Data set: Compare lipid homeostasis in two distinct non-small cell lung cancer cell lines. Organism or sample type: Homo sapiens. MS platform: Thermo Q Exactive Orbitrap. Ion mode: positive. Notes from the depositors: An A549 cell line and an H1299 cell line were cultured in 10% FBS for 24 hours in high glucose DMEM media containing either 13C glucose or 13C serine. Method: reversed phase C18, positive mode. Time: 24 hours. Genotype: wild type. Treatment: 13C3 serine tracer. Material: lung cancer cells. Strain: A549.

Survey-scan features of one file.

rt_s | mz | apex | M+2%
797 | 631.4697 | 3.0e5 | -
797 | 337.2733 | 1.8e5 | -
797 | 575.5032 | 1.1e6 | -
797 | 799.5441 | 9.5e5 | -
797 | 856.4977 | 4.0e5 | -
797 | 804.5494 | 2.3e5 | -
797 | 669.5578 | 2.1e5 | -
797 | 883.5176 | 2.1e5 | -
797 | 792.5912 | 2.0e5 | -
798 | 735.4373 | 2.7e6 | 9
798 | 912.6455 | 1.1e6 | -
798 | 740.3927 | 7.9e5 | -
799 | 716.3366 | 9.4e5 | -
799 | 430.8876 | 2.7e5 | -
799 | 819.5897 | 2.5e5 | -
799 | 876.7980 | 2.2e5 | -
800 | 587.5483 | 2.7e6 | -
800 | 711.3812 | 2.6e6 | -
800 | 339.2890 | 7.9e5 | -
800 | 859.5166 | 5.5e5 | -
800 | 624.6150 | 4.2e5 | -
800 | 768.5266 | 3.4e5 | -
800 | 882.5729 | 2.3e5 | -
800 | 605.6222 | 2.3e5 | -
800 | 917.4728 | 2.2e5 | -
800 | 341.1568 | 2.0e5 | -
801 | 589.5552 | 1.9e6 | -
801 | 790.5618 | 1.2e6 | -
801 | 832.4966 | 9.8e5 | 36
801 | 817.6981 | 3.0e5 | -
801 | 662.6167 | 2.2e5 | -
801 | 931.9149 | 2.1e5 | -
801 | 271.1150 | 1.9e5 | -
802 | 862.6295 | 2.5e6 | -
802 | 462.2976 | 6.9e5 | -
802 | 392.2922 | 4.8e5 | -
802 | 856.5413 | 4.4e5 | -
802 | 480.3077 | 4.3e5 | -
802 | 903.8197 | 3.5e5 | 64
802 | 890.4573 | 2.9e5 | 82
802 | 642.4815 | 2.9e5 | -
802 | 626.5138 | 2.2e5 | -
802 | 906.6185 | 2.1e5 | -
803 | 824.5547 | 1.5e6 | -
803 | 825.6865 | 1.2e6 | -
803 | 660.5560 | 1.1e6 | -
803 | 665.5113 | 9.3e5 | -
803 | 346.3329 | 6.0e5 | -
803 | 847.6676 | 4.3e5 | -
803 | 646.6129 | 3.8e5 | -
803 | 920.5878 | 3.0e5 | -
803 | 933.9213 | 2.1e5 | -
803 | 353.2661 | 1.8e5 | -
803 | 605.5844 | 1.8e6 | -
803 | 570.5471 | 1.5e6 | -
803 | 826.6805 | 1.4e6 | 39
803 | 1158.7851 | 7.3e5 | 81
803 | 299.2578 | 6.9e5 | -
803 | 664.6237 | 5.3e5 | -
803 | 578.6597 | 3.8e5 | -
803 | 704.6158 | 3.1e5 | -
803 | 882.5128 | 2.8e5 | -
803 | 658.6012 | 2.6e5 | -
803 | 357.1465 | 2.5e5 | -
803 | 940.6785 | 2.4e5 | -
803 | 643.5301 | 2.3e5 | -
803 | 805.6785 | 2.2e5 | -
804 | 598.5403 | 6.5e5 | -
804 | 1136.8033 | 5.0e5 | 97
804 | 876.6079 | 2.2e5 | -
804 | 707.5425 | 2.1e5 | -
804 | 861.5294 | 1.9e5 | -
805 | 786.6727 | 2.2e6 | -
805 | 784.6658 | 1.8e6 | -
805 | 768.6628 | 1.8e6 | 23
805 | 603.4968 | 9.4e5 | -
805 | 767.6589 | 9.0e5 | -
805 | 902.8164 | 5.1e5 | -
805 | 606.6093 | 4.1e5 | -
805 | 907.7721 | 2.6e5 | -
805 | 852.5642 | 2.1e5 | -
806 | 766.6551 | 1.1e6 | -
806 | 563.5033 | 6.6e5 | -
806 | 641.5110 | 5.7e5 | -
806 | 386.2379 | 4.3e5 | -
806 | 371.2186 | 4.0e5 | -
806 | 591.5688 | 3.3e5 | -
806 | 604.6025 | 2.6e5 | -
807 | 817.6777 | 1.7e6 | 78
807 | 344.9841 | 2.9e5 | -
807 | 381.0789 | 2.8e5 | -
807 | 878.6622 | 2.6e5 | -
808 | 636.5565 | 5.9e5 | -
808 | 925.5677 | 3.9e5 | 87
808 | 842.5645 | 3.8e5 | -
809 | 867.6094 | 2.3e6 | 108
809 | 820.5821 | 1.7e6 | -
809 | 783.6056 | 1.3e6 | -
809 | 850.6283 | 1.2e6 | -
809 | 805.5929 | 1.2e6 | -
